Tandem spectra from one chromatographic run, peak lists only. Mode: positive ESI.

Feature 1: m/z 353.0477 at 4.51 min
strong (>30%): 353.0470
medium (5-30%): 271.0750 153.0177 70.0649
weak (<5%): 103.1024

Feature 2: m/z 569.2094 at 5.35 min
strong (>30%): 569.2097
medium (5-30%): 551.1968 533.1880 515.1818 420.1261 239.9625
weak (<5%): 344.1812 296.8193 117.8454 83.9217 56.9715

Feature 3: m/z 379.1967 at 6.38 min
strong (>30%): 379.1957
medium (5-30%): 361.1855 313.1814 181.8596 137.0592 133.0647 131.0855 119.0159 113.0955 109.0644 105.0696 99.0798 95.0853 93.0695 91.0538 86.9753 85.1009 79.0539 71.0856 71.0124 60.0235 57.0698 57.0656 50.0223

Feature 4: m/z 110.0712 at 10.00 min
strong (>30%): 110.0715 81.0445 69.0446
medium (5-30%): 93.0446 83.0602 68.0494 67.0290 54.0340
weak (<5%): 82.0650 82.0523 69.0208 68.0130 56.0496

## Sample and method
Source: Mus musculus
Acquired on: Q Exactive
Data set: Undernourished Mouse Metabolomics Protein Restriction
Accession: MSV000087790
